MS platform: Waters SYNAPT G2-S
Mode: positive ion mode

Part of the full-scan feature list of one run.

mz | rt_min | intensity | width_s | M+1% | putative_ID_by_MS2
280.0911 | 0.71 | 5.1e4 | 21 | - |
380.0941 | 0.77 | 4.8e5 | 13 | - |
364.1204 | 0.77 | 2.1e5 | 13 | - |
203.0523 | 0.77 | 6.9e4 | 30 | - |
118.0866 | 0.77 | 4.0e4 | 17 | 6 |
258.1094 | 0.77 | 3.3e4 | 13 | 8 |
543.1301 | 0.86 | 5.0e5 | 17 | 20 |
246.1806 | 0.86 | 3.5e4 | 30 | - |
526.1715 | 0.86 | 3.4e4 | 14 | - |
402.0187 | 0.86 | 1.1e4 | 21 | - |
123.0558 | 0.92 | 3.1e5 | 17 | - |
291.0690 | 0.92 | 2.3e4 | 12 | 14 |
527.1559 | 1.00 | 3.3e5 | 16 | 16 |
250.0928 | 1.00 | 2.3e4 | 26 | 12 |
399.1432 | 1.00 | 1.4e4 | 21 | - |
203.1498 | 1.00 | 1.1e4 | 17 | - |
588.1878 | 1.06 | 2.5e4 | 26 | 27 |
186.1060 | 1.06 | 2.5e4 | 17 | 13 |
230.0957 | 1.06 | 1.5e4 | 17 | 13 |
136.0622 | 1.12 | 1.3e5 | 21 | 6 |
386.0239 | 1.12 | 1.3e4 | 21 | - |
348.0694 | 1.21 | 3.4e5 | 21 | 11 |
370.0513 | 1.21 | 3.9e4 | 24 | 10 |
152.0569 | 1.21 | 1.7e4 | 24 | - |
158.1176 | 1.21 | 1.4e4 | 21 | 12 |
137.0461 | 1.27 | 2.6e5 | 25 | 6 |
404.1734 | 1.27 | 1.6e4 | 12 | - |
159.0280 | 1.27 | 1.1e4 | 29 | - |
267.1447 | 1.35 | 1.6e4 | 17 | - |
120.0812 | 1.41 | 2.1e5 | 20 | 9 |
103.0547 | 1.41 | 2.8e4 | 20 | 11 |
136.0761 | 1.41 | 1.4e4 | 29 | 13 |
166.0864 | 1.41 | 1.3e4 | 24 | - |
153.0409 | 1.49 | 3.3e4 | 21 | - |
210.0497 | 1.55 | 1.1e4 | 25 | 12 |
541.1713 | 1.61 | 1.0e4 | 25 | 25 |
123.0557 | 1.69 | 5.8e5 | 17 | 6 |
267.0574 | 1.69 | 6.2e4 | 21 | 12 |
261.1436 | 1.83 | 6.4e4 | 22 | 11 |
248.1486 | 1.83 | 4.0e4 | 22 | 12 |
657.1191 | 1.83 | 3.4e4 | 38 | 23 |
673.0871 | 1.83 | 1.5e4 | 29 | - |
306.1536 | 1.83 | 1.0e4 | 22 | 19 |
651.1097 | 1.89 | 1.6e5 | 29 | 22 |
240.1018 | 1.89 | 1.6e4 | 29 | 15 |
613.1562 | 1.97 | 1.9e6 | 29 | 24 |
635.1381 | 1.97 | 6.5e5 | 29 | 23 |
484.1143 | 1.97 | 3.2e5 | 26 | 17 |
355.0727 | 1.97 | 2.1e5 | 26 | 11 |
307.0818 | 1.97 | 2.0e5 | 26 | 25 |
130.0501 | 1.97 | 1.6e5 | 26 | 6 |
308.0873 | 1.97 | 7.5e4 | 26 | 8 |
298.5686 | 1.97 | 6.3e4 | 26 | 26 |
538.1244 | 1.97 | 5.9e4 | 26 | 23 | C18H28N5O10S2+
275.5661 | 1.97 | 5.4e4 | 26 | 26 |
409.0827 | 1.97 | 4.3e4 | 26 | 16 |
666.0674 | 1.97 | 3.2e4 | 29 | 69 |
231.0428 | 1.97 | 3.2e4 | 26 | 13 |
269.5661 | 1.97 | 2.4e4 | 26 | 26 |
595.1454 | 1.97 | 2.4e4 | 29 | 30 |
243.0428 | 1.97 | 2.2e4 | 26 | 21 |
257.0761 | 1.97 | 2.1e4 | 26 | 14 |
359.2021 | 1.97 | 2.1e4 | 21 | 18 |
242.5612 | 1.97 | 1.8e4 | 26 | 19 |
179.0482 | 1.97 | 1.4e4 | 26 | 7 |
290.0556 | 1.97 | 1.3e4 | 29 | 26 |
235.0200 | 1.97 | 1.3e4 | 26 | 12 |
177.0327 | 1.97 | 1.2e4 | 26 | - |
506.0959 | 1.97 | 1.1e4 | 29 | 23 |
381.0859 | 1.97 | 1.0e4 | 21 | - |
267.1443 | 2.03 | 4.1e4 | 17 | - |
326.0549 | 2.03 | 1.6e4 | 33 | 25 |
775.2078 | 2.38 | 3.3e4 | 29 | 30 |
379.1025 | 2.38 | 3.0e4 | 24 | 29 |
370.0973 | 2.38 | 1.8e4 | 24 | 34 |
797.1893 | 2.38 | 1.7e4 | 29 | 32 |
346.0870 | 2.38 | 1.4e4 | 29 | 30 |
385.1275 | 2.52 | 1.8e5 | 17 | 15 | C14H21N6O5S+
136.0621 | 2.52 | 1.8e5 | 17 | 5 | C5H6N5+
407.1093 | 2.52 | 9.6e4 | 17 | 15 |
250.0739 | 2.52 | 3.5e4 | 17 | - |
276.1434 | 2.52 | 3.0e4 | 45 | - |
134.0273 | 2.52 | 2.0e4 | 17 | - |
429.0909 | 2.52 | 1.7e4 | 17 | 18 |
284.0800 | 2.52 | 1.6e4 | 20 | - |
170.0651 | 2.52 | 1.6e4 | 17 | 20 |
313.0510 | 2.72 | 1.9e4 | 29 | 11 |
160.0758 | 2.72 | 1.3e4 | 37 | 10 |
137.0461 | 2.86 | 9.2e5 | 20 | 5 |
291.0692 | 2.86 | 8.4e5 | 20 | 10 | C10H12N4NaO5+
559.1486 | 2.86 | 5.7e5 | 17 | 21 | C20H24N8NaO10+
159.0278 | 2.86 | 2.1e5 | 20 | 5 |
307.0431 | 2.86 | 1.1e5 | 20 | 11 |
654.1826 | 2.86 | 2.9e4 | 17 | 31 |
119.0355 | 2.86 | 2.5e4 | 20 | 5 |
422.1001 | 2.86 | 2.5e4 | 17 | - |
269.0874 | 2.86 | 1.9e4 | 17 | - | Inosine, C10H12N4O5 [M+H]+
110.0353 | 2.86 | 1.8e4 | 20 | - |
356.0789 | 2.86 | 1.4e4 | 17 | 10 |
224.0377 | 2.86 | 1.2e4 | 13 | - |
556.1392 | 2.86 | 1.2e4 | 13 | - |
290.0582 | 2.86 | 1.2e4 | 25 | - |
152.0569 | 2.94 | 3.7e4 | 20 | - | C5H6N5O+
306.0798 | 2.94 | 1.7e4 | 20 | - |
262.1644 | 3.00 | 1.5e4 | 29 | 12 |
588.1076 | 3.06 | 2.4e4 | 16 | 21 |
348.0688 | 3.06 | 1.7e4 | 16 | 13 |
365.1042 | 3.06 | 1.2e4 | 74 | - |
367.1490 | 3.14 | 1.8e4 | 17 | 20 |
293.0736 | 3.14 | 1.6e4 | 12 | 14 |
453.1212 | 3.20 | 2.9e5 | 13 | 16 |
469.0954 | 3.20 | 5.5e4 | 17 | - |
120.0812 | 3.28 | 4.9e5 | 22 | 8 |
103.0547 | 3.28 | 5.5e4 | 22 | 8 |
210.0499 | 3.28 | 2.9e4 | 22 | - |
166.0862 | 3.28 | 2.0e4 | 22 | 13 |
153.0410 | 3.34 | 1.4e5 | 12 | - |
417.2439 | 3.34 | 3.0e4 | 24 | 19 |
110.0354 | 3.34 | 1.2e4 | 17 | - |
250.0931 | 3.42 | 2.9e5 | 16 | 10 |
136.0621 | 3.42 | 1.4e5 | 16 | 5 | C5H6N5+
464.0792 | 3.42 | 3.4e4 | 17 | 17 | 2-[[9-[(2S,3S,4R,5R)-3,4-dihydroxy-5-(phosphonooxymethyl)oxolan-2-yl]purin-6-yl]amino]butanedioic acid, C14H18N5O11P [M+H]+
297.1004 | 3.42 | 1.5e4 | 12 | - |
668.1529 | 3.42 | 1.1e4 | 16 | - |
401.2125 | 3.48 | 2.0e4 | 29 | 21 |
188.0706 | 3.55 | 2.7e5 | 21 | 10 |
146.0603 | 3.55 | 1.5e5 | 21 | 9 |
118.0655 | 3.55 | 3.8e4 | 21 | 10 |
227.0787 | 3.55 | 1.5e4 | 21 | 16 |
144.0810 | 3.63 | 4.1e4 | 21 | 12 |
249.0606 | 3.63 | 2.2e4 | 21 | 10 |
170.0600 | 3.63 | 1.8e4 | 21 | - |
404.1601 | 3.69 | 1.1e5 | 12 | 19 |
459.1463 | 3.69 | 5.4e4 | 17 | - |
588.1879 | 3.69 | 4.9e4 | 17 | - |
382.1783 | 3.69 | 4.0e4 | 12 | 20 |
294.5977 | 3.69 | 3.9e4 | 17 | - |
310.1275 | 3.69 | 3.3e4 | 17 | 17 |
130.0502 | 3.69 | 2.1e4 | 29 | - |
420.1338 | 3.69 | 1.9e4 | 12 | - |
286.0845 | 3.69 | 1.9e4 | 17 | - |
137.0459 | 3.91 | 1.5e4 | 16 | - |
250.0930 | 4.03 | 8.4e5 | 12 | - |
136.0621 | 4.03 | 3.7e5 | 12 | 5 |
550.1244 | 4.12 | 2.0e4 | 21 | 27 |
404.1600 | 4.18 | 1.9e5 | 14 | 19 |
382.1782 | 4.18 | 7.8e4 | 14 | 18 |
338.1886 | 4.18 | 3.8e4 | 17 | 19 |
420.1338 | 4.18 | 2.8e4 | 14 | 21 |
232.1538 | 4.18 | 1.4e4 | 21 | 14 |
173.1285 | 4.26 | 2.5e4 | 21 | - |
217.1042 | 4.26 | 2.1e4 | 17 | - |
297.1435 | 4.26 | 1.7e4 | 17 | - |
229.1543 | 4.26 | 1.2e4 | 33 | - |
368.0931 | 4.32 | 1.9e5 | 17 | 13 |
390.0747 | 4.32 | 9.9e4 | 17 | 14 |
239.0514 | 4.32 | 6.5e4 | 17 | - |
191.0481 | 4.32 | 4.8e4 | 17 | - |
434.0383 | 4.32 | 1.2e4 | 14 | - |
188.0706 | 4.46 | 5.9e5 | 12 | 10 |
146.0603 | 4.46 | 3.3e5 | 12 | 8 |
144.0810 | 4.46 | 9.4e4 | 17 | 10 |
118.0655 | 4.46 | 8.9e4 | 17 | 8 |
170.0601 | 4.46 | 4.0e4 | 17 | 11 |
227.0790 | 4.46 | 2.9e4 | 12 | 11 |
249.0606 | 4.46 | 2.6e4 | 21 | 13 |
159.0918 | 4.46 | 1.8e4 | 12 | - |
143.0731 | 4.46 | 1.7e4 | 12 | - |
207.1126 | 4.46 | 1.5e4 | 17 | - |
142.0655 | 4.46 | 1.4e4 | 12 | - |
613.2992 | 4.46 | 1.3e4 | 21 | 15 |
132.0809 | 4.46 | 1.3e4 | 17 | - |
664.1692 | 4.52 | 2.5e5 | 16 | - |
686.1504 | 4.52 | 6.8e4 | 16 | - |
808.1425 | 4.52 | 4.2e4 | 43 | 31 |
666.1686 | 4.52 | 2.9e4 | 16 | - |
261.1301 | 4.52 | 1.6e4 | 12 | - |
708.1324 | 4.52 | 1.3e4 | 16 | - |
437.1505 | 4.52 | 1.2e4 | 16 | - |
786.1604 | 4.61 | 6.4e4 | 38 | 31 |
439.0997 | 4.67 | 4.2e4 | 42 | 20 |
592.8064 | 4.67 | 1.5e4 | 17 | 78 |
348.0694 | 4.75 | 4.3e4 | 42 | 14 | C10H15N5O7P+
497.1135 | 4.75 | 3.2e4 | 17 | 39 |
508.1038 | 4.75 | 2.1e4 | 21 | 43 |
428.0348 | 4.75 | 1.7e4 | 21 | 15 |
528.8216 | 4.75 | 1.1e4 | 17 | 55 |
615.3465 | 4.75 | 1.1e4 | 21 | 67 |
675.7726 | 4.81 | 2.8e4 | 17 | 78 |
664.7816 | 4.81 | 2.5e4 | 17 | 71 |
687.7716 | 4.81 | 1.1e4 | 25 | - |
116.0710 | 4.96 | 1.0e4 | 25 | - |
304.1749 | 5.02 | 1.3e5 | 21 | - |
207.1125 | 5.02 | 4.6e4 | 16 | - |
229.1543 | 5.02 | 1.5e4 | 21 | 13 |
475.1239 | 5.10 | 1.0e4 | 75 | 24 |
519.1128 | 5.16 | 1.5e4 | 64 | 25 |
648.2931 | 5.24 | 1.0e4 | 12 | 34 |
136.0623 | 5.31 | 4.4e5 | 14 | - | C5H6N5+
298.0962 | 5.31 | 4.0e5 | 14 | - |
305.1578 | 5.39 | 3.5e4 | 16 | 15 |
622.3208 | 5.45 | 2.4e4 | 17 | - |
295.0929 | 5.51 | 3.3e4 | 16 | - |
246.1695 | 5.74 | 2.1e4 | 21 | - |
492.1448 | 5.80 | 1.4e4 | 17 | - |
306.1607 | 5.80 | 1.1e4 | 17 | - |
786.1604 | 5.94 | 9.5e4 | 17 | 30 |
432.0848 | 5.94 | 5.7e4 | 17 | - |
439.0995 | 5.94 | 5.5e4 | 25 | 20 |
808.1419 | 5.94 | 5.2e4 | 17 | 31 |
348.0691 | 5.94 | 4.9e4 | 25 | 14 |
136.0619 | 5.94 | 2.5e4 | 25 | 7 |
824.1085 | 5.94 | 1.0e4 | 21 | 30 |
435.2044 | 6.15 | 1.9e4 | 17 | 30 |
457.1102 | 6.23 | 1.4e4 | 17 | - |
255.0646 | 6.23 | 1.4e4 | 21 | - |
431.0954 | 6.29 | 1.7e4 | 21 | - |
285.0974 | 6.38 | 1.7e4 | 51 | 19 |
349.1823 | 6.44 | 7.6e4 | 12 | 15 |
327.2006 | 6.44 | 5.9e4 | 12 | 15 |
129.1389 | 6.44 | 1.9e4 | 30 | 8 |
203.2229 | 6.44 | 1.4e4 | 30 | 13 |
133.0859 | 6.44 | 1.1e4 | 12 | - |
377.1444 | 6.87 | 8.0e4 | 21 | - | C17H21N4O6+
399.1260 | 6.87 | 4.7e4 | 21 | - |
745.4161 | 6.87 | 2.3e4 | 12 | - |
393.2082 | 7.08 | 6.6e4 | 16 | - |
777.8789 | 7.08 | 3.2e4 | 30 | 58 |
777.6287 | 7.08 | 2.0e4 | 25 | 130 |
255.0646 | 7.14 | 2.1e4 | 22 | - |
428.1875 | 7.14 | 2.0e4 | 14 | - |
759.3665 | 7.37 | 2.8e4 | 42 | 7 |
758.9661 | 7.43 | 6.2e4 | 26 | 5 |
758.7660 | 7.43 | 5.4e4 | 21 | - |
759.1662 | 7.43 | 5.0e4 | 42 | - |
758.5666 | 7.43 | 2.9e4 | 21 | 47 |
234.1482 | 7.43 | 2.0e4 | 21 | 15 |
650.8156 | 7.49 | 1.5e4 | 25 | - |
660.7684 | 7.58 | 2.4e5 | 14 | - |
660.9112 | 7.58 | 2.3e5 | 14 | - |
660.6249 | 7.58 | 2.0e5 | 14 | - |
661.0545 | 7.58 | 1.5e5 | 14 | - |
679.0617 | 7.58 | 1.5e5 | 14 | - |
679.2049 | 7.58 | 1.5e5 | 14 | - |
770.7284 | 7.58 | 1.3e5 | 14 | - |
679.3485 | 7.58 | 9.9e4 | 14 | - |
770.5613 | 7.58 | 9.8e4 | 14 | 130 |
661.1983 | 7.58 | 8.9e4 | 14 | - |
771.0621 | 7.58 | 8.5e4 | 14 | - |
578.2986 | 7.58 | 8.2e4 | 14 | - |
660.4815 | 7.58 | 8.0e4 | 14 | - |
578.4231 | 7.58 | 7.6e4 | 14 | - |
792.0706 | 7.58 | 7.5e4 | 14 | - |
792.2379 | 7.58 | 7.1e4 | 14 | - |
661.3408 | 7.58 | 6.0e4 | 18 | - |
678.7754 | 7.58 | 4.8e4 | 14 | - |
770.3936 | 7.58 | 4.6e4 | 14 | - |
578.6736 | 7.58 | 3.4e4 | 14 | - |
594.5559 | 7.58 | 3.2e4 | 14 | - |
546.6203 | 7.58 | 2.8e4 | 14 | - |
658.8342 | 7.58 | 2.6e4 | 18 | 74 |
642.3332 | 7.58 | 2.4e4 | 14 | - |
621.1890 | 7.58 | 1.3e4 | 18 | - |
709.9299 | 7.64 | 6.3e4 | 18 | - |
710.3601 | 7.64 | 2.7e4 | 14 | - |
827.9165 | 7.64 | 2.2e4 | 18 | 100 |
709.6426 | 7.64 | 2.1e4 | 18 | - |
478.2330 | 7.64 | 2.1e4 | 18 | 58 |
621.5657 | 7.64 | 1.0e4 | 18 | - |
565.5997 | 7.87 | 3.0e4 | 21 | - |
605.3062 | 7.93 | 1.8e4 | 12 | 68 |
566.2682 | 7.93 | 1.7e4 | 21 | - |
276.1570 | 8.43 | 1.7e4 | 12 | - |
447.0907 | 8.64 | 3.5e4 | 14 | - |
271.0596 | 8.64 | 3.1e4 | 14 | - |
758.9662 | 8.72 | 1.2e5 | 17 | - |
758.7665 | 8.72 | 1.1e5 | 17 | 11 |
759.1668 | 8.72 | 8.7e4 | 17 | - |
759.3662 | 8.72 | 5.2e4 | 17 | - |
793.3743 | 8.72 | 1.3e4 | 17 | 21 |
689.3479 | 8.78 | 1.1e4 | 16 | - |
779.3864 | 8.87 | 1.4e4 | 16 | - |
234.1484 | 8.93 | 3.2e4 | 17 | - | C14H20NO2+
796.9018 | 8.93 | 1.4e4 | 26 | 112 |
710.3589 | 8.99 | 1.3e4 | 21 | - |
621.3150 | 8.99 | 1.0e4 | 34 | - |
660.7679 | 9.07 | 7.7e4 | 18 | - |
660.9112 | 9.07 | 6.9e4 | 18 | - |
660.6243 | 9.07 | 6.3e4 | 18 | - |
679.0613 | 9.07 | 5.5e4 | 21 | - |
679.2044 | 9.07 | 5.1e4 | 21 | - |
661.0546 | 9.07 | 4.7e4 | 18 | - |
678.9189 | 9.07 | 4.4e4 | 18 | - |
770.7281 | 9.07 | 4.1e4 | 18 | - |
679.3498 | 9.07 | 4.1e4 | 25 | - |
770.5605 | 9.07 | 3.4e4 | 18 | 116 |
792.0711 | 9.07 | 3.2e4 | 26 | - |
578.2984 | 9.07 | 3.1e4 | 18 | - |
661.1974 | 9.07 | 2.8e4 | 18 | - |
660.4812 | 9.07 | 2.8e4 | 18 | 18 |
771.0620 | 9.07 | 2.7e4 | 18 | - |
709.9290 | 9.07 | 2.7e4 | 21 | - |
710.0727 | 9.07 | 2.6e4 | 18 | - |
578.4229 | 9.07 | 2.6e4 | 18 | - |
791.9034 | 9.07 | 2.6e4 | 21 | 106 |
679.4909 | 9.07 | 2.4e4 | 18 | - |
578.1719 | 9.07 | 2.2e4 | 18 | 52 |
594.3041 | 9.07 | 2.1e4 | 21 | - |
792.4050 | 9.07 | 2.1e4 | 21 | - |
661.3405 | 9.07 | 2.0e4 | 21 | - |
594.4310 | 9.07 | 1.9e4 | 21 | - |
578.5488 | 9.07 | 1.9e4 | 18 | - |
710.2148 | 9.07 | 1.8e4 | 30 | - |
709.7850 | 9.07 | 1.8e4 | 21 | - |
770.3928 | 9.07 | 1.7e4 | 18 | 51 |
594.1801 | 9.07 | 1.5e4 | 21 | 66 |
678.7715 | 9.07 | 1.5e4 | 18 | 28 |
578.0470 | 9.07 | 1.2e4 | 18 | - |
679.6344 | 9.07 | 1.1e4 | 18 | - |
791.7368 | 9.07 | 1.1e4 | 18 | 57 |
827.9156 | 9.07 | 1.0e4 | 18 | 116 |
594.5558 | 9.13 | 1.5e4 | 26 | - |
671.0570 | 9.13 | 1.1e4 | 23 | - |
670.9149 | 9.13 | 1.1e4 | 17 | - |
430.2413 | 9.57 | 4.9e4 | 16 | - |
750.3950 | 9.57 | 3.4e4 | 18 | - |
757.3970 | 9.57 | 2.6e4 | 21 | - |
780.3883 | 9.57 | 1.2e4 | 30 | - |
835.2511 | 9.78 | 4.2e4 | 31 | - |
835.3066 | 9.78 | 3.5e4 | 17 | - |
835.1467 | 9.78 | 3.5e4 | 26 | - |
835.4116 | 9.78 | 3.2e4 | 36 | - |
835.4622 | 9.78 | 1.9e4 | 17 | - |
793.3898 | 9.78 | 1.7e4 | 22 | - |
836.0438 | 9.78 | 1.2e4 | 17 | - |
834.4137 | 9.78 | 1.0e4 | 40 | - |
513.2960 | 9.87 | 7.9e4 | 22 | - |
808.7425 | 9.87 | 7.0e4 | 13 | - |
808.7934 | 9.87 | 6.9e4 | 13 | - |
808.8932 | 9.87 | 6.3e4 | 13 | - |
839.4516 | 9.87 | 5.1e4 | 13 | - |
799.4293 | 9.87 | 4.8e4 | 17 | - |
799.5727 | 9.87 | 4.6e4 | 17 | - |
770.3746 | 9.87 | 4.2e4 | 13 | - |
763.3676 | 9.87 | 3.6e4 | 17 | - |
770.4699 | 9.87 | 3.4e4 | 13 | - |
799.3355 | 9.87 | 3.0e4 | 26 | - |
763.0911 | 9.87 | 2.6e4 | 17 | - |
756.1297 | 9.87 | 2.2e4 | 18 | 49 |
832.3995 | 9.87 | 2.0e4 | 49 | 50 |
729.9160 | 9.87 | 2.0e4 | 17 | - |
839.1998 | 9.87 | 1.5e4 | 17 | - |
767.3769 | 9.87 | 1.2e4 | 35 | - |
807.6381 | 9.87 | 1.1e4 | 22 | - |
845.4173 | 9.87 | 1.1e4 | 36 | - |
841.3959 | 9.87 | 1.0e4 | 26 | - |
840.4062 | 9.87 | 1.0e4 | 45 | - |
756.3828 | 9.94 | 1.8e4 | 35 | - |
724.5767 | 9.94 | 1.2e4 | 31 | - |
809.4213 | 9.94 | 1.1e4 | 45 | - |
839.4092 | 10.00 | 1.2e4 | 31 | - |
769.4186 | 10.09 | 7.2e4 | 14 | - |
846.1601 | 10.09 | 6.4e4 | 22 | - |
812.3955 | 10.09 | 1.4e4 | 14 | 45 |
773.3793 | 10.15 | 1.8e4 | 27 | - |
496.2698 | 10.24 | 1.2e5 | 18 | - |
514.2804 | 10.24 | 1.3e4 | 18 | - |
498.2865 | 10.30 | 1.1e6 | 31 | - |
480.2764 | 10.39 | 5.5e6 | 17 | 31 |
462.2660 | 10.39 | 4.8e6 | 17 | 29 |
538.2789 | 10.39 | 7.7e5 | 22 | 26 |
337.2518 | 10.39 | 7.7e5 | 17 | - |
450.2656 | 10.39 | 1.6e5 | 17 | - |
126.0221 | 10.39 | 1.5e5 | 22 | - |
520.2680 | 10.39 | 1.2e5 | 17 | 27 |
476.2447 | 10.39 | 4.2e4 | 22 | 29 |
494.2550 | 10.39 | 3.8e4 | 22 | 28 |
503.2608 | 10.39 | 1.9e4 | 13 | - |
512.2650 | 10.39 | 1.0e4 | 22 | - |
299.1380 | 10.45 | 1.2e4 | 13 | - |
496.2704 | 10.51 | 3.1e6 | 13 | 27 |
478.2598 | 10.51 | 1.7e6 | 13 | 27 |
536.2626 | 10.51 | 1.1e6 | 13 | 27 |
460.2494 | 10.51 | 8.0e5 | 13 | 26 |
335.2357 | 10.51 | 2.7e5 | 13 | 22 |
353.2459 | 10.51 | 2.4e5 | 13 | 23 | C24H33O2+
518.2518 | 10.51 | 2.1e5 | 26 | - |
371.2562 | 10.51 | 9.3e4 | 26 | - |
317.2252 | 10.51 | 4.1e4 | 13 | - |
307.2409 | 10.51 | 2.2e4 | 17 | 26 |
596.2976 | 10.51 | 1.1e4 | 18 | - |
514.2807 | 10.60 | 3.5e4 | 13 | 27 |
462.2662 | 10.75 | 7.9e6 | 22 | 44 |
337.2517 | 10.75 | 1.6e6 | 22 | 23 |
319.2411 | 10.75 | 5.0e5 | 22 | 23 |
209.1322 | 10.75 | 2.4e5 | 22 | 16 |
227.1426 | 10.75 | 9.7e4 | 22 | 18 |
179.0851 | 10.75 | 6.5e4 | 18 | 21 |
165.0699 | 10.75 | 6.0e4 | 22 | - |
141.0700 | 10.75 | 4.9e4 | 22 | - |
